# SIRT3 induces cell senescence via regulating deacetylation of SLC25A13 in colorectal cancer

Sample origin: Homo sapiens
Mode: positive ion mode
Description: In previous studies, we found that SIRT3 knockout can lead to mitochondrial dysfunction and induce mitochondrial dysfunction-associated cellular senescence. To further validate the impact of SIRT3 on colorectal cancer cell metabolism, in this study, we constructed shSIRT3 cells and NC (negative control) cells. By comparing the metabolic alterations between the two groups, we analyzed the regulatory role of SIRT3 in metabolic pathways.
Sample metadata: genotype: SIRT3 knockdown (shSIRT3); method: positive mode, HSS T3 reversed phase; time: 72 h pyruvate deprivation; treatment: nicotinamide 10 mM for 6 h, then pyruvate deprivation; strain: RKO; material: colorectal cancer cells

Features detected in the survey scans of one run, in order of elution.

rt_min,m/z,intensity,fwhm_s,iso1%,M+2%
9.12,462.1881,6.1e5,8,-,-
9.12,339.6619,3.8e5,5,-,-
9.13,210.0750,6.9e5,4,-,-
9.15,220.0628,9.6e5,5,-,-
9.17,234.2052,1.4e6,4,-,-
9.17,212.0907,1.1e6,5,-,-
9.17,172.1324,5.0e5,8,-,-
9.18,262.1060,1.5e6,4,-,-
9.18,110.5215,5.9e5,8,-,-
9.18,234.1112,3.8e5,4,-,-
9.18,659.9746,3.5e5,8,-,-
9.18,216.1008,3.1e5,4,-,-
9.20,123.0437,7.0e5,7,-,-
9.20,659.6663,5.0e5,6,-,-
9.21,120.0804,1.7e6,10,-,-
9.21,227.1531,1.3e6,4,-,-
9.21,208.0958,1.2e6,5,-,-
9.23,299.1473,9.8e5,9,-,-
9.23,321.1291,8.2e5,9,-,-
9.23,135.0799,7.5e5,11,-,-
9.23,256.0801,5.4e5,4,-,-
9.23,287.1450,5.1e5,10,-,-
9.23,251.1839,4.8e5,7,-,-
9.23,331.1067,4.6e5,5,-,-
9.23,352.1306,4.1e5,6,-,-
9.23,273.1657,3.6e5,7,-,-
9.23,650.9714,3.5e5,12,-,-
9.25,220.0957,4.9e5,4,-,-
9.25,238.1061,4.8e5,4,-,-
9.25,265.1631,4.5e5,9,-,-
9.25,344.2049,3.9e5,7,-,-
9.25,337.6732,3.8e5,6,-,-
9.27,360.1897,5.3e5,5,-,-
9.28,315.6603,3.3e6,5,36,-
9.28,194.0803,6.5e5,6,-,-
9.28,214.1063,5.4e5,6,-,-
9.30,218.1376,7.6e5,7,-,-
9.30,410.1358,7.5e5,5,-,-
9.30,344.6629,7.2e5,8,-,-
9.30,168.1011,7.2e5,4,-,-
9.30,110.5215,5.6e5,9,-,-
9.30,278.1008,3.6e5,4,-,-
9.30,630.3133,3.5e5,4,-,-
9.31,304.1560,3.7e5,4,-,-
9.33,335.1041,1.3e6,8,-,-
9.33,448.2089,4.6e5,7,-,-
9.35,345.2187,2.0e6,5,17,-
9.35,318.2986,3.7e5,7,-,-
9.35,137.0591,3.6e5,124,-,-
9.36,111.0390,1.4e6,136,-,-
9.36,424.1851,3.4e5,4,-,-
9.38,102.0338,1.2e6,133,-,-
9.38,210.1842,9.0e5,6,-,-
9.38,714.7226,6.8e5,9,-,-
9.38,402.2035,5.7e5,6,-,-
9.38,290.1404,4.8e5,4,-,-
9.38,418.1982,3.9e5,4,-,-
9.38,120.0441,3.6e5,5,-,-
9.38,325.1199,3.4e5,6,-,-
9.39,114.1093,1.9e6,6,-,-
9.39,143.1028,1.5e6,6,-,-
9.39,160.0418,1.3e6,7,-,-
9.39,329.1875,8.0e5,5,-,-
9.39,167.1031,8.0e5,6,-,-
9.39,110.5215,7.1e5,6,-,-
9.39,157.5922,5.3e5,5,-,-
9.39,186.6185,5.1e5,5,-,-
9.39,314.1768,5.1e5,4,-,-
9.39,857.5670,4.6e5,18,-,-
9.39,447.0523,4.3e5,6,-,-
9.39,319.1304,4.2e5,9,-,-
9.39,769.1454,3.6e5,8,-,-
9.39,659.6670,3.5e5,21,-,-
9.39,650.9713,3.2e5,10,-,-
9.39,114.0373,3.2e5,15,-,-
9.41,179.0629,2.0e6,5,-,-
9.41,227.2106,6.2e5,6,-,-
9.41,375.0963,5.9e5,8,-,-
9.41,347.1252,4.7e5,4,-,-
9.41,153.0539,3.4e5,9,-,-
9.43,317.3145,6.4e5,5,-,-
9.43,544.2298,5.5e5,4,-,-
9.43,857.6653,5.2e5,12,-,-
9.43,620.3178,4.4e5,8,-,-
9.43,769.0547,3.3e5,16,-,-
9.46,265.0682,3.7e6,5,-,-
9.46,190.0327,1.6e6,5,-,-
9.46,507.1476,1.4e6,4,-,-
9.46,244.0836,1.0e6,5,-,-
9.46,360.0132,6.3e5,4,-,-
9.46,288.1575,4.7e5,7,-,-
9.46,191.0329,3.7e5,4,-,-
9.46,779.9701,3.5e5,12,-,-
9.48,693.6891,2.2e6,4,126,-
9.48,157.1328,6.1e5,4,-,-
9.48,450.1670,5.4e5,4,-,-
9.48,1040.5331,3.6e5,4,-,-
9.49,171.1008,4.9e5,5,-,-
9.49,189.1112,3.8e5,4,-,-
9.49,705.3851,3.3e5,8,-,-
